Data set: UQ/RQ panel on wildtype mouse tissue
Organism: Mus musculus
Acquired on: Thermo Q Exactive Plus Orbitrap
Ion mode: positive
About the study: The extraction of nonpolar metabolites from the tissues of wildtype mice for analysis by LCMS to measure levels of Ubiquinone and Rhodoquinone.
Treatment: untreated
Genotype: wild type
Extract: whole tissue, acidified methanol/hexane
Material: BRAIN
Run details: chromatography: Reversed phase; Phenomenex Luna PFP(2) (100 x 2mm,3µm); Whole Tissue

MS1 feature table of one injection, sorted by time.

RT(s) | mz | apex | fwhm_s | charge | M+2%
501 | 878.813 | 1.5e4 | 2 | 1 | -
501 | 689.531 | 1.5e4 | 2 | - | -
501 | 700.559 | 1.7e4 | 16 | - | -
501 | 811.551 | 1.6e4 | 2 | - | -
501 | 792.576 | 1.4e4 | 2 | 1 | -
501 | 621.441 | 3.4e4 | 165 | - | -
501 | 639.606 | 1.7e4 | 1 | - | -
502 | 883.781 | 2.1e4 | 5 | - | -
502 | 899.755 | 3.8e4 | 12 | - | -
502 | 934.612 | 2.0e4 | 1 | - | -
502 | 730.566 | 1.9e4 | 26 | - | -
502 | 884.656 | 1.7e4 | 5 | - | -
502 | 729.420 | 1.7e4 | 2 | - | -
502 | 943.717 | 2.8e4 | 43 | - | -
502 | 723.510 | 2.4e4 | 28 | - | -
502 | 901.749 | 1.7e4 | 2 | - | -
502 | 649.449 | 1.7e4 | 3 | - | -
502 | 614.492 | 2.2e4 | 5 | - | -
502 | 686.545 | 2.0e4 | 51 | - | -
502 | 682.486 | 1.7e4 | 9 | - | -
502 | 738.527 | 1.6e4 | 3 | - | -
502 | 673.526 | 1.4e4 | 3 | - | -
502 | 941.713 | 2.6e4 | 16 | - | -
502 | 915.684 | 2.3e4 | 1 | - | -
502 | 690.522 | 1.7e4 | 8 | - | -
502 | 677.487 | 1.6e4 | 3 | - | -
503 | 934.885 | 1.7e4 | 2 | - | -
503 | 882.660 | 1.8e4 | 4 | - | -
503 | 689.522 | 1.5e4 | 2 | - | -
503 | 939.729 | 2.5e4 | 4 | - | -
503 | 786.610 | 1.8e4 | 4 | - | -
503 | 942.721 | 1.7e4 | 8 | - | -
503 | 631.630 | 1.7e4 | 4 | - | -
503 | 926.765 | 1.6e4 | 2 | - | -
503 | 914.742 | 1.6e4 | 8 | - | -
503 | 927.713 | 1.6e4 | 2 | - | -
503 | 934.703 | 1.6e4 | 1 | - | -
503 | 811.568 | 1.5e4 | 3 | - | -
503 | 631.543 | 2.5e4 | 4 | - | -
503 | 883.674 | 2.4e4 | 3 | - | -
503 | 927.734 | 1.6e4 | 3 | - | -
503 | 796.530 | 1.6e4 | 2 | - | -
503 | 732.561 | 1.7e4 | 6 | - | -
504 | 935.711 | 4.2e4 | 2 | - | -
504 | 941.718 | 3.4e4 | 2 | - | -
504 | 883.652 | 3.2e4 | 2 | - | -
504 | 865.675 | 2.8e4 | 14 | 1 | -
504 | 716.553 | 2.6e4 | 31 | - | -
504 | 900.774 | 1.9e4 | 3 | - | -
504 | 905.639 | 1.9e4 | 6 | - | -
504 | 945.732 | 1.8e4 | 8 | 1 | -
504 | 841.690 | 1.6e4 | 2 | - | -
504 | 940.734 | 1.6e4 | 1 | - | -
504 | 762.560 | 1.6e4 | 15 | - | -
504 | 689.531 | 1.4e4 | 1 | - | -
504 | 788.895 | 2.2e4 | 92 | - | -
504 | 748.553 | 2.0e4 | 10 | - | -
504 | 878.838 | 1.7e4 | 4 | - | -
504 | 601.477 | 1.6e4 | 3 | - | -
504 | 926.742 | 1.6e4 | 2 | - | -
504 | 927.716 | 1.4e4 | 1 | 1 | -
505 | 721.499 | 1.6e4 | 2 | - | -
505 | 905.654 | 1.6e4 | 6 | - | -
505 | 661.505 | 2.2e4 | 34 | - | -
505 | 753.514 | 1.8e4 | 7 | - | -
505 | 645.503 | 2.0e4 | 1 | - | -
505 | 935.732 | 3.3e4 | 2 | - | -
505 | 677.485 | 1.6e4 | 4 | - | -
505 | 796.541 | 1.6e4 | 1 | - | -
505 | 908.702 | 1.6e4 | 2 | - | -
505 | 744.581 | 1.5e4 | 5 | 1 | -
505 | 774.597 | 1.5e4 | 2 | - | -
505 | 689.531 | 1.4e4 | 2 | - | -
506 | 925.761 | 2.3e4 | 2 | - | -
506 | 682.487 | 1.7e4 | 12 | - | -
506 | 941.713 | 2.5e4 | 15 | - | -
506 | 767.530 | 1.7e4 | 13 | - | -
506 | 737.549 | 3.5e4 | 74 | - | -
506 | 601.465 | 2.0e4 | 4 | - | -
506 | 914.735 | 1.7e4 | 2 | - | -
506 | 645.515 | 1.6e4 | 1 | - | -
506 | 934.601 | 1.5e4 | 6 | - | -
507 | 905.637 | 1.6e4 | 3 | - | -
507 | 787.603 | 1.5e4 | 6 | - | -
507 | 866.683 | 1.6e4 | 5 | - | -
507 | 900.766 | 1.5e4 | 2 | - | -
507 | 942.719 | 1.7e4 | 8 | - | -
507 | 645.501 | 1.5e4 | 1 | - | -
507 | 617.470 | 1.5e4 | 3 | - | -
508 | 884.676 | 2.2e4 | 4 | - | -
508 | 661.501 | 1.7e4 | 2 | - | -
508 | 906.869 | 2.2e4 | 14 | - | -
508 | 656.525 | 1.5e4 | 33 | - | -
508 | 934.876 | 1.8e4 | 5 | - | -
509 | 786.607 | 1.7e4 | 5 | - | -
509 | 934.607 | 1.7e4 | 3 | - | -
509 | 935.733 | 3.8e4 | 3 | - | -
509 | 673.525 | 1.5e4 | 9 | - | -
509 | 841.680 | 2.1e4 | 6 | - | -
509 | 839.645 | 1.5e4 | 3 | - | -
510 | 673.537 | 1.5e4 | 2 | - | -
510 | 631.544 | 2.8e4 | 15 | - | -
510 | 645.508 | 1.7e4 | 2 | - | -
510 | 865.678 | 2.6e4 | 2 | 1 | -
510 | 677.478 | 1.7e4 | 3 | - | -
510 | 710.509 | 1.7e4 | 11 | - | -
510 | 889.667 | 1.9e4 | 21 | - | -
510 | 882.656 | 1.9e4 | 6 | - | -
510 | 915.696 | 2.8e4 | 12 | - | -
510 | 925.735 | 2.2e4 | 2 | - | -
510 | 905.633 | 1.8e4 | 2 | - | -
510 | 945.728 | 1.8e4 | 7 | 1 | 74
510 | 900.775 | 1.6e4 | 3 | - | -
511 | 710.505 | 1.5e4 | 1 | - | -
511 | 834.681 | 1.6e4 | 3 | - | -
511 | 624.601 | 1.6e4 | 5 | - | -
511 | 882.676 | 1.6e4 | 1 | - | -
511 | 906.847 | 2.7e4 | 3 | - | -
511 | 751.532 | 1.7e4 | 2 | - | -
511 | 748.552 | 1.5e4 | 2 | - | -
512 | 601.471 | 1.9e4 | 6 | - | -
512 | 925.745 | 2.2e4 | 2 | - | -
512 | 886.708 | 2.0e4 | 16 | - | -
512 | 729.410 | 2.0e4 | 6 | - | -
512 | 934.881 | 1.8e4 | 5 | - | -
512 | 882.651 | 1.6e4 | 1 | - | -
512 | 866.680 | 1.9e4 | 8 | - | -
512 | 880.626 | 1.6e4 | 4 | - | -
512 | 849.652 | 1.5e4 | 5 | - | -
512 | 614.490 | 2.7e4 | 36 | - | -
512 | 750.521 | 2.5e4 | 58 | - | -
512 | 677.486 | 1.8e4 | 5 | - | -
512 | 786.609 | 1.7e4 | 9 | - | -
512 | 704.523 | 1.7e4 | 3 | - | -
512 | 863.619 | 1.7e4 | 3 | - | -
512 | 633.639 | 1.6e4 | 8 | - | -
513 | 906.866 | 2.3e4 | 3 | - | -
513 | 905.644 | 1.8e4 | 3 | - | -
513 | 787.595 | 1.7e4 | 2 | - | -
513 | 753.511 | 1.7e4 | 4 | - | -
513 | 935.708 | 3.4e4 | 3 | - | -
513 | 732.558 | 2.0e4 | 5 | - | -
513 | 689.528 | 1.6e4 | 8 | - | -
513 | 916.683 | 1.5e4 | 2 | - | -
513 | 925.752 | 2.1e4 | 1 | - | -
514 | 767.525 | 1.5e4 | 2 | - | -
514 | 934.607 | 1.5e4 | 1 | - | -
514 | 731.484 | 1.9e4 | 19 | - | -
514 | 880.621 | 1.6e4 | 2 | - | -
514 | 942.721 | 1.5e4 | 3 | - | -
514 | 774.584 | 1.5e4 | 10 | - | -
515 | 690.526 | 1.6e4 | 5 | - | -
515 | 761.580 | 1.5e4 | 18 | - | -
515 | 913.739 | 2.6e4 | 2 | - | -
515 | 767.533 | 1.6e4 | 2 | - | -
516 | 764.529 | 1.5e4 | 6 | - | -
516 | 899.752 | 1.8e4 | 4 | - | -
516 | 925.724 | 1.7e4 | 2 | - | -
516 | 914.736 | 1.6e4 | 4 | - | -
516 | 881.645 | 2.7e4 | 13 | - | -
516 | 729.418 | 1.8e4 | 1 | - | -
516 | 661.498 | 1.7e4 | 2 | - | -
516 | 751.524 | 2.0e4 | 8 | - | -
517 | 762.564 | 1.5e4 | 2 | - | -
517 | 880.617 | 1.6e4 | 2 | - | -
517 | 839.648 | 1.5e4 | 4 | - | -
517 | 649.446 | 1.6e4 | 3 | - | -
517 | 744.584 | 1.5e4 | 10 | - | -
517 | 934.883 | 1.5e4 | 4 | - | -
517 | 619.439 | 1.6e4 | 10 | - | -
518 | 610.614 | 5.1e4 | 24 | - | -
518 | 935.734 | 3.4e4 | 9 | - | -
518 | 635.463 | 3.1e4 | 128 | - | -
518 | 912.743 | 2.4e4 | 1 | - | -
518 | 879.615 | 2.3e4 | 23 | - | -
518 | 729.409 | 2.0e4 | 15 | - | -
518 | 945.727 | 1.7e4 | 5 | - | -
518 | 762.558 | 1.5e4 | 3 | - | -
518 | 791.556 | 1.5e4 | 9 | - | -
518 | 940.737 | 1.5e4 | 5 | - | -
518 | 810.544 | 2.0e4 | 32 | - | -
518 | 746.563 | 1.6e4 | 9 | - | -
518 | 661.504 | 2.0e4 | 20 | - | -
518 | 732.552 | 1.6e4 | 4 | - | -
518 | 882.653 | 1.6e4 | 1 | - | -
518 | 713.445 | 1.6e4 | 23 | - | -
518 | 914.746 | 1.6e4 | 2 | - | -
518 | 767.530 | 1.5e4 | 2 | - | -
519 | 727.459 | 2.1e4 | 21 | - | -
519 | 702.535 | 1.9e4 | 22 | - | -
519 | 732.563 | 1.6e4 | 1 | - | -
519 | 645.507 | 1.8e4 | 24 | - | -
519 | 601.476 | 1.8e4 | 4 | - | -
520 | 942.709 | 1.4e4 | 1 | - | -
520 | 786.614 | 1.6e4 | 2 | - | -
520 | 934.602 | 1.6e4 | 10 | - | -
520 | 727.461 | 2.1e4 | 3 | - | -
520 | 701.412 | 3.3e4 | 2 | - | -
520 | 915.693 | 2.6e4 | 10 | 1 | -
520 | 899.749 | 2.3e4 | 5 | - | -
